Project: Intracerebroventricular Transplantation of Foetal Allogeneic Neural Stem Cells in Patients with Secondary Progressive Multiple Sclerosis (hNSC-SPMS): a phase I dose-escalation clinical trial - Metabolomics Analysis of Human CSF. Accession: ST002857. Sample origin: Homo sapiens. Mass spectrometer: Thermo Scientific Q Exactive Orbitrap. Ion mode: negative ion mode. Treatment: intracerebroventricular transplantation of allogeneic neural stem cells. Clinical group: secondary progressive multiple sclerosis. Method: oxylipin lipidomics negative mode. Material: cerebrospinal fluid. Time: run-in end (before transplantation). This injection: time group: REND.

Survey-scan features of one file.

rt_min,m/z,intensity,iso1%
5.63,635.0542,1.5e5,-
5.63,284.9744,1.1e5,-
5.63,301.0053,1.1e5,-
5.63,338.9886,1.1e5,-
5.63,432.1232,9.9e4,-
5.63,283.9945,8.9e4,-
5.63,120.9417,7.7e4,-
5.64,537.1331,1.8e5,53
5.64,460.8338,1.3e5,-
5.64,579.1797,9.6e4,-
5.64,560.1480,6.2e4,-
5.66,449.0437,1.9e5,37
5.66,525.0775,7.9e4,-
5.66,567.1616,7.3e4,-
5.66,537.0776,7.1e4,-
5.66,103.0385,5.6e4,-
5.66,491.0905,1.1e5,-
5.66,377.0031,7.9e4,-
5.66,195.0143,5.5e4,-
5.67,505.9406,1.7e5,-
5.67,367.2641,8.7e4,-
5.67,101.9324,2.6e4,-
5.68,726.0871,2.5e5,-
5.68,727.0852,2.4e5,54
5.68,734.0957,1.3e5,-
5.68,717.1058,1.1e5,64
5.68,156.9800,5.8e4,-
5.68,162.8926,5.3e4,-
5.68,510.0109,5.0e4,-
5.68,570.0889,5.0e4,-
5.68,707.0765,3.2e5,45
5.68,581.0497,2.4e5,51
5.68,699.1864,2.4e5,63
5.68,285.0649,2.2e5,-
5.68,136.0467,2.1e5,-
5.68,167.0192,1.9e5,-
5.68,357.0140,1.7e5,-
5.68,238.6714,1.2e5,-
5.68,222.6783,1.2e5,-
5.68,210.0659,1.2e5,-
5.68,490.9981,1.1e5,-
5.68,301.0409,9.3e4,-
5.68,133.0678,8.9e4,-
5.68,360.0842,8.8e4,-
5.68,583.0275,8.0e4,-
5.68,243.0531,7.7e4,-
5.68,296.5104,6.7e4,-
5.68,150.9878,5.7e4,-
5.68,340.2035,5.6e4,-
5.69,315.0575,2.8e5,-
5.69,300.0429,2.6e5,-
5.69,672.1480,2.3e5,54
5.69,223.3756,1.9e5,-
5.69,239.4453,1.7e5,-
5.69,225.0072,1.7e5,-
5.69,211.0458,1.6e5,-
5.69,656.9108,1.4e5,61
5.69,746.1196,1.0e5,-
5.69,169.0336,1.0e5,-
5.69,313.4951,1.0e5,-
5.69,297.5815,9.9e4,-
5.69,241.0388,8.7e4,-
5.69,283.0858,7.9e4,-
5.69,653.4015,7.9e4,-
5.69,702.1839,7.2e4,-
5.69,227.0218,6.6e4,-
5.69,207.0872,5.9e4,-
5.69,281.0163,5.8e4,-
5.69,361.0806,5.7e4,-
5.69,301.0054,5.6e4,-
5.69,422.1906,5.2e4,-
5.69,156.8940,4.7e4,-
5.69,432.0320,4.6e4,-
5.69,159.9777,3.0e4,-
5.69,312.5067,2.6e5,-
5.69,164.8209,2.5e5,-
5.69,238.6766,7.8e4,-
5.70,499.3645,7.6e4,-
5.70,511.2333,3.1e4,-
5.70,579.1801,2.7e4,-
5.70,747.1177,5.5e4,-
5.70,299.2588,4.1e4,-
5.71,781.0953,2.8e4,-
5.72,539.4323,2.8e4,-
5.72,544.1530,2.0e4,-
5.73,475.1316,2.5e5,40
5.73,521.1372,1.5e5,41
5.73,614.0772,6.7e4,-
5.73,749.0777,4.2e4,-
5.73,449.3123,3.1e4,-
5.74,613.0760,1.0e5,-
5.74,785.0545,8.4e4,80
5.74,615.0743,4.4e4,53
5.75,659.0272,1.9e5,62
5.75,795.1479,1.7e5,65
5.75,669.1207,1.1e5,62
5.75,655.0690,7.9e4,-
5.75,119.0238,6.9e4,-
5.75,641.0140,4.6e4,50
5.75,735.0639,4.5e4,-
5.75,701.0746,2.9e4,-
5.75,598.1023,2.5e4,-
5.76,597.0805,1.2e5,-
5.76,598.0804,8.0e4,60
5.76,107.0237,1.4e5,-
5.76,589.0701,1.2e5,39
5.76,477.3432,5.2e4,-
5.76,710.1656,4.7e4,-
5.76,232.9244,4.1e4,-
5.76,715.1816,4.0e4,-
5.76,712.1638,2.2e4,-
5.77,594.1232,3.0e5,51
5.77,641.1071,2.9e5,-
5.77,732.0675,2.4e5,-
5.77,701.1660,2.2e5,58
5.77,537.0962,2.2e5,43
5.77,733.0656,2.0e5,54
5.77,423.0094,1.7e5,27
5.77,347.0113,1.4e5,-
5.77,643.1052,1.3e5,37
5.77,304.9644,1.1e5,-
5.77,465.0562,1.1e5,40
5.77,771.1161,1.0e5,-
5.77,685.1129,8.6e4,-
5.77,571.1104,8.5e4,54
5.77,772.1174,8.3e4,77
5.77,695.1660,7.9e4,-
5.77,389.0583,4.9e4,-
5.77,681.1504,4.8e4,-
5.77,393.0168,4.4e4,-
5.77,414.9981,3.8e4,-
5.77,274.9718,3.2e4,-
5.77,687.1139,3.1e4,-
5.77,541.0911,3.0e4,-
5.77,713.0559,2.9e4,-
5.77,317.0187,2.2e4,-
5.77,158.0713,2.2e4,-
5.77,696.1466,1.2e5,-
5.77,522.3260,1.1e5,44
5.77,697.1472,1.1e5,63
5.77,519.8344,7.4e4,50
5.77,463.0957,7.0e4,-
5.77,453.0380,2.9e4,-
5.77,350.9697,2.1e4,-
5.78,164.8178,1.4e5,-
5.78,774.2048,4.2e4,56
5.78,682.1502,4.0e4,-
5.78,711.1652,3.1e4,-
5.79,719.1496,3.0e5,60
5.79,224.0313,2.0e5,-
5.79,746.1681,7.5e4,53
5.79,773.2046,5.1e4,-
5.79,703.1416,4.3e4,-
5.79,415.0925,4.1e4,-
5.79,301.0057,3.7e4,-
5.79,240.0636,1.5e5,-
5.79,165.2611,1.5e5,-
5.79,164.8208,9.0e4,-
5.79,211.0458,4.6e4,-
5.79,169.0336,4.0e4,-
5.79,519.8550,3.4e4,-
5.79,118.9611,2.5e4,-
5.79,222.6834,2.1e4,-
5.80,581.0494,3.2e5,41
5.80,490.9969,1.9e5,37
5.80,642.1076,1.7e5,-
5.80,734.0953,1.5e5,-
5.80,735.0964,1.2e5,-
5.80,736.0943,9.5e4,-
5.80,323.2205,6.8e4,-
5.80,210.0658,6.7e4,-
5.80,757.1163,4.9e4,63
5.80,600.0608,2.8e4,-
5.80,100.9978,2.8e4,-
5.80,702.0740,2.5e4,-
5.80,152.0050,2.0e4,-
5.80,645.1045,2.0e4,-
5.80,613.5416,3.2e5,37
5.80,357.0139,1.0e5,29
5.80,587.5081,6.2e4,-
5.80,756.1163,5.1e4,-
5.80,593.4794,2.0e4,-
5.81,403.3066,3.0e5,30
5.81,281.2487,2.0e5,22
5.81,447.0643,9.7e4,39
5.81,393.2780,7.0e4,-
5.81,435.2961,2.5e4,-
5.81,565.1093,2.1e4,-
5.81,283.2643,2.3e5,18
5.81,595.4943,6.5e4,-
5.81,498.2291,2.7e4,-
5.82,685.1520,1.4e5,66
5.82,667.1419,1.4e5,66
5.82,723.1257,5.4e4,65
5.82,227.0217,4.4e4,-
5.82,793.1693,1.4e5,74
5.82,283.0859,5.8e4,-
5.82,722.1283,4.2e4,-
5.82,731.1216,3.4e4,73
5.82,148.8190,2.7e4,-
